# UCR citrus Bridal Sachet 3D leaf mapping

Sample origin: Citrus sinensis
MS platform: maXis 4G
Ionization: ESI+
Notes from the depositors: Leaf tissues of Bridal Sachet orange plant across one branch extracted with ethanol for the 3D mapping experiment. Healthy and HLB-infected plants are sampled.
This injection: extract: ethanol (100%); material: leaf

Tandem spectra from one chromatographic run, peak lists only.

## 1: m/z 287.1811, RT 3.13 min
>60%: 287.183. 5-25%: 249.037,201.086,225.158,227.086,149.094,101.943,212.058,129.063,158.997.

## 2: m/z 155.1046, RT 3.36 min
>60%: 155.105. 5-25%: 107.087,113.051,109.102. <5%: 141.060.

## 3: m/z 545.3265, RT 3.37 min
>60%: 545.326. 25-60%: 543.313. 5-25%: 229.070,197.121,238.189,365.137,374.918,413.189,139.075,271.184.

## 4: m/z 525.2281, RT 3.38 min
>60%: 307.268,523.213,289.248,178.062,343.286,257.184,481.233. 25-60%: 508.222,523.281,181.123.

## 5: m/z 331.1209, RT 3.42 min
>60%: 331.125. 25-60%: 250.096. 5-25%: 149.058,299.112,281.111,204.062,196.097,197.062,187.080,207.145.

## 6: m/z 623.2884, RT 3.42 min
>60%: 281.173. 5-25%: 282.179,207.133,107.082,317.065,191.106,85.027,300.115,443.218,241.171.

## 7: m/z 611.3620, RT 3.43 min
>60%: 327.288,307.263,309.279. 25-60%: 289.253,291.270,301.071,169.120,155.136,345.290,121.104.

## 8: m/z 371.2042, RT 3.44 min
>60%: 371.202. 5-25%: 325.156,243.056,289.056,181.007,206.157,84.078,333.043,120.050,136.078.

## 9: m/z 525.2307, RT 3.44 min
>60%: 525.230. 25-60%: 481.241. 5-25%: 307.265,523.297,151.105,289.254,361.086,483.257,421.248,277.141.

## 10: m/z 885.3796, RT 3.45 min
>60%: 885.378. 5-25%: 330.142,261.124,146.061,157.090,717.366,177.056,185.092,312.126. <5%: 153.093.

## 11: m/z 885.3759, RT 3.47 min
>60%: 885.380. 5-25%: 330.143,146.063,331.148,261.122,147.062,217.133,118.063,286.156,260.105.

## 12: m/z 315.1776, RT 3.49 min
>60%: 315.175. 5-25%: 249.196,163.087,134.991,103.077,313.155,98.979,96.078,299.141. <5%: 281.214.

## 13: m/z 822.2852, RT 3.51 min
>60%: 497.141. 25-60%: 153.055,195.064,498.147,179.034. 5-25%: 213.055,292.045,643.195,178.074,648.756.

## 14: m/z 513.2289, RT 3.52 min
>60%: 513.234. 25-60%: 511.209. 5-25%: 369.145,199.125,293.084,467.217,176.033,391.137,432.877,151.114.

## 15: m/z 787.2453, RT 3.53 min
>60%: 311.091,479.133. 25-60%: 153.020. 5-25%: 279.061,312.100,231.057,571.156,257.082,265.049,267.098.

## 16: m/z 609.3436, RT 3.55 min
>60%: 307.261. 25-60%: 289.248,325.272,151.110. 5-25%: 139.112,537.627,303.083,137.128,308.268,343.268.

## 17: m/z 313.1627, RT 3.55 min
>60%: 313.160. 5-25%: 205.017,291.124,213.090,245.893,165.095,195.009,92.058,158.963,268.093.

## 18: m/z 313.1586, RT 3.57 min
>60%: 177.048,231.080,237.060. 25-60%: 280.103,183.097,281.173,293.172,218.954,225.005,311.172.

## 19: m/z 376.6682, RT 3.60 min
>60%: 376.668. 5-25%: 354.652,355.153,230.108,333.137. <5%: 353.663,298.132,340.664,179.119,257.088.

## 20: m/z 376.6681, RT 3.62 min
>60%: 376.668. 5-25%: 356.673,340.655,204.114,292.111,153.055,186.030,201.006,287.127,137.058.

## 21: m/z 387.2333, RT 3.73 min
>60%: 387.234. <5%: 385.219,368.271,369.123,127.037,147.041,300.119,307.239,338.101,199.142.

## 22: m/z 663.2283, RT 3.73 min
>60%: 149.095. 25-60%: 121.100,93.068. 5-25%: 361.084,354.096,122.103,487.277,456.187,542.155,252.104.

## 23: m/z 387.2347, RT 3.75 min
>60%: 387.235. <5%: 273.116,177.007,303.231,257.074,269.135,189.124,179.069,238.136,241.089.

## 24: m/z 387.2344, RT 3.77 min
>60%: 387.235. <5%: 107.085,133.084,145.050,346.120,367.229,282.176,377.075,263.071,371.232.

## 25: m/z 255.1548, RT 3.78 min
>60%: 255.157. 5-25%: 239.146,125.092. <5%: 200.135,226.112,244.091,199.095,191.177,173.134,212.113.

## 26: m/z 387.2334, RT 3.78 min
>60%: 387.235. <5%: 343.114,369.155,329.168,275.200,241.154,256.039,273.163,361.974,364.091.

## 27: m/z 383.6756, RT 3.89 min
>60%: 383.674. 5-25%: 374.672,368.668. <5%: 375.174,370.178,213.101,369.169,313.137,360.677,223.086.

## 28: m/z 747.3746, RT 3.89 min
>60%: 383.674. 25-60%: 732.364,722.390,384.178. 5-25%: 384.682,496.219,609.304,720.350,374.672,704.378.

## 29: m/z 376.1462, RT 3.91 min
>60%: 376.146. 5-25%: 130.064,170.059,316.031. <5%: 307.118,374.159,185.108,125.093,255.079,168.060.

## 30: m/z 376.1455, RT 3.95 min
>60%: 376.146. 5-25%: 130.062,374.245,271.036,225.083,251.135,177.009,173.120,344.126,211.039.
